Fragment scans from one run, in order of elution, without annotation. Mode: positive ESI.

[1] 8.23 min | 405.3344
132.102 [7] 139.975 [4] 266.037 [6]
287.174 [5] 318.232 [3] 327.128 [5]
345.285 [4] 361.322 [7] 362.312 [6]
365.285 [4] 365.345 [6] 372.214 [7]
405.336 [100]

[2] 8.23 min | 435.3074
123.117 [13] 149.140 [18] 178.959 [11]
197.094 [18] 295.998 [8] 305.123 [11]
313.149 [11] 316.142 [6] 362.203 [6]
363.161 [8] 366.101 [4] 373.201 [9]
382.903 [7] 383.187 [9] 388.045 [8]
388.235 [9] 433.269 [10] 433.294 [9]
433.418 [8] 435.302 [100]

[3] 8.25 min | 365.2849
179.073 [7] 181.059 [8] 204.062 [4]
204.082 [5] 204.993 [11] 227.120 [6]
238.058 [3] 249.104 [7] 251.170 [8]
258.844 [9] 264.122 [14] 283.137 [5]
349.201 [5] 363.171 [3] 365.283 [100]

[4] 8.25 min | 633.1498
194.090 [7] 224.062 [16] 225.053 [14]
258.846 [6] 266.009 [6] 269.999 [10]
285.013 [9] 287.012 [8] 288.004 [10]
292.256 [7] 297.077 [14] 299.048 [10]
302.047 [8] 355.067 [22] 356.078 [6]
357.074 [24] 358.069 [9] 371.096 [11]
373.060 [6] 373.104 [20] 374.090 [9]
391.278 [7] 402.706 [7] 438.425 [7]
448.103 [7] 571.894 [7] 622.642 [10]
633.154 [100]

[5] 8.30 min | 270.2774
254.235 [100]

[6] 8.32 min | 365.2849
137.133 [3] 156.978 [4] 160.117 [3]
161.052 [5] 173.014 [5] 191.028 [7]
234.000 [3] 275.076 [7] 280.062 [5]
323.040 [4] 363.159 [6] 365.284 [100]

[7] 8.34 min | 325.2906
93.041 [9] 129.070 [6] 193.193 [7]
226.199 [5] 229.870 [4] 260.776 [3]
267.254 [2] 267.282 [10] 279.169 [2]
285.276 [6] 306.210 [6] 307.252 [3]
309.247 [1] 325.291 [100]

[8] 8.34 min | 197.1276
162.989 [21] 197.128 [100]

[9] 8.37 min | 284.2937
147.067 [8] 156.122 [10] 177.160 [6]
186.912 [8] 201.193 [8] 224.084 [6]
242.877 [10] 243.130 [23] 243.252 [9]
262.883 [5] 265.265 [6] 282.137 [4]
284.289 [100]

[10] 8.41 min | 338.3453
85.098 [20] 100.076 [15] 111.117 [19]
163.150 [15] 165.170 [19] 211.097 [18]
218.872 [11] 225.044 [18] 226.963 [5]
247.240 [17] 251.096 [5] 263.264 [9]
298.038 [11] 299.294 [8] 302.805 [16]
303.050 [19] 321.278 [13] 322.197 [13]
322.343 [7] 338.342 [100]

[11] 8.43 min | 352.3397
85.104 [29] 101.073 [13] 217.194 [26]
245.099 [21] 246.209 [29] 249.985 [13]
265.143 [15] 279.305 [19] 287.275 [11]
293.064 [15] 309.294 [21] 313.264 [10]
313.290 [14] 329.313 [93] 330.301 [9]
330.322 [13] 330.348 [13] 331.303 [28]
331.323 [26] 333.239 [6] 350.195 [29]
352.343 [100]

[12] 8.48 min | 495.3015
223.130 [8] 242.844 [7] 249.031 [10]
267.097 [9] 284.812 [10] 286.996 [12]
287.033 [7] 317.299 [8] 319.817 [7]
324.791 [12] 328.071 [3] 365.246 [4]
421.946 [6] 461.429 [9] 477.438 [7]
489.453 [9] 492.272 [6] 492.347 [11]
493.266 [5] 495.300 [100]

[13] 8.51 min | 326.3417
82.028 [32] 111.122 [64] 130.164 [25]
184.888 [44] 242.805 [52] 261.802 [23]
265.255 [64] 266.271 [58] 270.287 [43]
271.008 [84] 284.290 [100] 285.260 [65]
285.275 [66] 303.215 [65] 324.314 [38]

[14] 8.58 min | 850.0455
198.987 [13] 230.121 [13] 255.136 [9]
281.023 [11] 285.002 [12] 291.936 [12]
299.931 [14] 324.926 [12] 334.192 [11]
359.939 [19] 372.120 [16] 421.992 [15]
437.323 [12] 451.946 [11] 467.132 [11]
494.392 [17] 543.954 [10] 560.529 [10]
566.299 [14] 608.266 [13] 675.979 [12]
694.972 [13] 807.722 [13] 807.872 [11]
808.009 [100] 809.019 [21] 833.751 [16]
846.522 [11]

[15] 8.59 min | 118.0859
98.950 [13] 118.084 [100]

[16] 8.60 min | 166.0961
125.091 [12] 166.098 [100]

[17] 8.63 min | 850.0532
134.091 [14] 184.884 [13] 236.973 [20]
245.152 [21] 255.242 [10] 256.974 [13]
271.152 [12] 274.249 [12] 317.928 [12]
347.784 [16] 408.286 [19] 416.938 [13]
438.239 [12] 465.285 [11] 477.397 [11]
521.208 [12] 542.042 [13] 570.697 [20]
647.409 [11] 655.971 [13] 675.943 [13]
675.986 [19] 679.374 [12] 701.370 [10]
807.878 [13] 808.014 [100] 808.973 [18]
850.045 [31]

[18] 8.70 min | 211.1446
86.096 [100] 151.057 [97] 167.156 [73]

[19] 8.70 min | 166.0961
80.950 [19] 107.050 [17] 109.080 [16]
124.090 [15] 125.077 [20] 148.085 [13]
166.094 [100]

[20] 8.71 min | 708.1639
203.131 [74] 204.938 [60] 213.007 [48]
223.932 [61] 235.979 [62] 266.251 [52]
285.245 [67] 291.212 [58] 293.188 [45]
296.299 [42] 297.081 [40] 299.051 [39]
315.090 [52] 335.170 [41] 357.066 [52]
360.030 [56] 371.105 [98] 372.099 [44]
373.108 [62] 374.091 [77] 421.023 [53]
425.169 [52] 447.160 [52] 447.976 [52]
537.497 [84] 538.433 [62] 704.656 [43]
705.543 [100]

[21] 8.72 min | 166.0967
120.094 [100]

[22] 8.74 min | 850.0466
126.092 [15] 199.988 [24] 264.089 [13]
294.979 [17] 307.975 [19] 311.249 [18]
348.978 [20] 415.027 [22] 431.714 [15]
442.305 [13] 445.116 [15] 460.987 [15]
465.322 [12] 502.005 [19] 526.342 [14]
527.610 [22] 579.019 [16] 583.833 [16]
594.368 [17] 675.966 [15] 675.995 [12]
677.461 [14] 677.953 [17] 805.560 [12]
808.002 [100] 809.010 [30] 829.389 [16]
850.048 [13]

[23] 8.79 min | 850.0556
166.098 [24] 191.119 [33] 207.103 [20]
223.062 [36] 245.914 [17] 267.146 [20]
278.825 [27] 288.007 [22] 297.094 [18]
298.917 [18] 299.041 [18] 299.069 [19]
340.934 [21] 348.858 [19] 355.069 [31]
447.096 [19] 454.305 [19] 598.312 [19]
656.004 [17] 675.992 [31] 681.190 [17]
807.927 [21] 808.000 [100] 808.967 [29]
809.007 [32] 809.033 [34] 834.787 [19]
850.057 [64]

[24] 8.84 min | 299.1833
239.238 [24] 257.249 [25] 275.266 [39]
282.150 [39] 299.181 [100]

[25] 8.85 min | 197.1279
98.054 [100] 169.143 [67]

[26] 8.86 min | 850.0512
189.035 [15] 227.905 [13] 227.929 [17]
229.931 [14] 236.953 [23] 264.827 [12]
269.949 [18] 299.925 [16] 308.263 [24]
329.962 [18] 355.080 [29] 385.107 [16]
419.032 [15] 419.220 [13] 432.835 [14]
448.389 [12] 490.923 [16] 513.280 [14]
647.479 [19] 675.976 [18] 681.505 [23]
689.482 [17] 723.554 [16] 807.990 [100]
808.969 [23] 813.261 [14] 846.469 [14]
846.592 [14]

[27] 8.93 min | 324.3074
125.129 [5] 158.913 [15] 173.099 [29]
192.089 [14] 238.939 [19] 265.051 [23]
301.255 [14] 301.286 [100] 302.300 [28]
324.307 [67]

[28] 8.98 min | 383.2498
87.046 [14] 97.080 [14] 140.147 [14]
148.058 [11] 149.133 [12] 172.113 [3]
231.111 [16] 235.012 [16] 246.136 [10]
251.095 [14] 259.156 [7] 268.116 [11]
273.164 [10] 315.206 [44] 338.327 [7]
340.860 [9] 342.221 [100] 343.161 [12]
343.223 [34] 344.219 [36] 366.052 [5]
373.916 [4]

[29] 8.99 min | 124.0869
108.067 [1] 124.087 [100]

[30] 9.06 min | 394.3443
138.127 [7] 164.925 [7] 197.125 [5]
204.058 [11] 233.123 [3] 236.148 [8]
250.142 [5] 251.184 [4] 275.130 [7]
322.256 [11] 323.228 [5] 323.262 [6]
392.358 [11] 394.345 [100]

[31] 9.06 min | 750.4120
189.170 [7] 249.077 [5] 256.982 [4]
263.911 [4] 331.149 [6] 336.051 [3]
383.184 [4] 390.775 [3] 433.102 [4]
441.281 [4] 447.144 [4] 487.188 [4]
525.238 [3] 579.521 [3] 693.242 [3]
693.363 [8] 694.341 [13] 695.342 [14]
696.342 [4] 709.184 [4] 709.378 [100]
710.036 [3] 710.294 [7] 710.384 [53]
711.374 [43] 711.966 [3] 712.384 [18]
713.363 [6]

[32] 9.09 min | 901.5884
313.272 [3] 327.284 [3] 348.104 [5]
355.291 [4] 363.114 [5] 365.108 [6]
369.315 [4] 405.138 [9] 406.140 [5]
514.653 [4] 523.500 [4] 538.521 [4]
617.290 [4] 618.501 [4] 631.131 [4]
631.314 [6] 632.326 [6] 645.342 [18]
646.359 [6] 659.362 [6] 660.347 [5]
661.363 [4] 674.351 [4] 731.478 [4]
787.568 [5] 861.957 [4] 898.821 [5]
901.583 [100]

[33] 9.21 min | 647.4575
137.085 [20] 159.024 [13] 235.034 [13]
235.060 [13] 249.122 [14] 291.113 [4]
300.173 [6] 340.061 [16] 347.167 [12]
353.264 [10] 356.265 [6] 373.152 [15]
375.193 [13] 376.032 [11] 385.236 [8]
403.210 [12] 420.740 [12] 441.296 [12]
477.176 [9] 479.232 [6] 591.390 [13]
604.434 [8] 627.485 [8] 647.453 [100]

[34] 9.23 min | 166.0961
120.084 [19] 124.081 [16] 166.093 [100]

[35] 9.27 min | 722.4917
111.048 [4] 117.095 [4] 195.103 [4]
219.211 [5] 327.072 [12] 328.079 [5]
329.067 [3] 367.292 [4] 371.154 [4]
439.201 [32] 440.218 [14] 495.268 [39]
496.214 [5] 496.291 [9] 497.307 [4]
551.331 [24] 552.347 [8] 552.512 [4]
553.499 [4] 557.089 [3] 607.392 [26]
608.399 [4] 609.395 [5] 663.457 [100]
664.347 [5] 664.460 [31] 665.458 [9]
685.426 [11]

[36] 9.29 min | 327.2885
146.983 [3] 233.910 [8] 250.998 [8]
271.242 [6] 279.882 [4] 298.213 [2]
313.748 [3] 327.291 [100]

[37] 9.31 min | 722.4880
121.105 [8] 251.040 [8] 307.122 [7]
327.078 [29] 328.070 [12] 363.176 [10]
383.135 [39] 384.131 [14] 439.199 [49]
440.211 [12] 495.193 [20] 495.273 [38]
496.244 [10] 496.280 [9] 551.323 [30]
552.320 [21] 607.343 [9] 607.393 [30]
608.392 [12] 609.400 [12] 663.064 [8]
663.299 [11] 663.443 [100] 663.557 [11]
664.456 [48] 665.469 [25] 666.454 [10]
685.427 [12]

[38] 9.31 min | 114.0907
113.073 [12] 114.092 [100] 114.126 [11]

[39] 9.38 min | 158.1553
158.088 [5] 158.156 [100]

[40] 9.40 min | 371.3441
97.098 [2] 129.039 [1] 129.054 [1]
150.119 [3] 176.154 [3] 249.121 [3]
257.219 [2] 266.147 [2] 268.130 [3]
329.330 [2] 355.167 [2] 369.183 [1]
369.232 [2] 369.267 [2] 371.344 [100]

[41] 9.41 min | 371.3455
97.097 [4] 111.116 [4] 177.895 [1]
189.178 [3] 224.161 [3] 301.294 [3]
310.295 [2] 352.324 [3] 355.007 [1]
369.174 [3] 371.343 [100]

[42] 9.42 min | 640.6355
118.074 [25] 147.071 [17] 147.120 [17]
153.039 [22] 167.056 [21] 170.035 [19]
211.145 [21] 245.228 [53] 311.206 [22]
314.309 [9] 329.278 [11] 329.337 [18]
369.155 [18] 405.310 [39] 407.325 [28]
540.964 [12] 595.889 [12] 598.333 [12]
601.544 [13] 631.356 [19] 637.207 [15]
640.636 [100]

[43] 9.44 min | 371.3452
118.084 [5] 127.101 [7] 130.044 [7]
238.103 [2] 298.271 [5] 299.047 [4]
307.040 [4] 307.261 [3] 327.040 [6]
327.106 [2] 328.301 [3] 355.081 [4]
355.322 [4] 369.182 [2] 369.304 [5]
369.351 [5] 371.347 [100]

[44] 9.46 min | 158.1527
158.079 [10] 158.108 [15] 158.127 [12]
158.153 [100] 158.190 [14]

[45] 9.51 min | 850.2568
223.070 [11] 224.062 [12] 225.037 [11]
226.051 [10] 266.993 [19] 281.054 [19]
285.010 [30] 297.082 [14] 299.059 [62]
300.068 [19] 355.068 [100] 356.073 [35]
357.072 [19] 359.027 [29] 360.021 [14]
361.026 [13] 371.103 [86] 372.097 [45]
373.081 [19] 375.099 [8] 429.088 [23]
430.099 [10] 445.123 [47] 446.114 [21]
447.117 [9] 503.108 [8] 519.139 [21]
808.015 [13]

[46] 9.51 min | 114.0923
114.092 [100] 114.116 [13]

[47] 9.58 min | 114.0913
114.058 [12] 114.090 [100] 114.365 [4]

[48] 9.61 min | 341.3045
166.103 [24] 255.022 [13] 303.286 [14]
339.070 [12] 339.250 [14] 341.302 [100]

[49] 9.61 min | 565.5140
95.080 [10] 110.100 [10] 140.165 [4]
173.080 [8] 206.062 [4] 225.230 [11]
281.309 [9] 282.263 [9] 282.307 [9]
310.251 [5] 310.296 [9] 327.314 [7]
335.326 [5] 400.329 [4] 492.340 [6]
550.078 [11] 562.542 [12] 565.513 [100]

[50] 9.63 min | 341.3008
163.067 [12] 226.031 [11] 256.886 [25]
299.056 [12] 321.009 [9] 321.211 [12]
339.195 [16] 339.290 [17] 339.351 [10]
341.297 [100]

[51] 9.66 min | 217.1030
137.092 [6] 153.931 [16] 174.077 [20]
174.949 [26] 176.955 [52] 194.161 [5]
194.960 [8] 217.105 [100]

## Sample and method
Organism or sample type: Staphylococcus epidermidis
Acquired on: maXis
Setting: healthy human skin isolate
Extract: methanol
Medium: Tryptic Soy Broth
Material: bacterial culture supernatant extract
Dataset: Staphylococcus healthy skin isolates
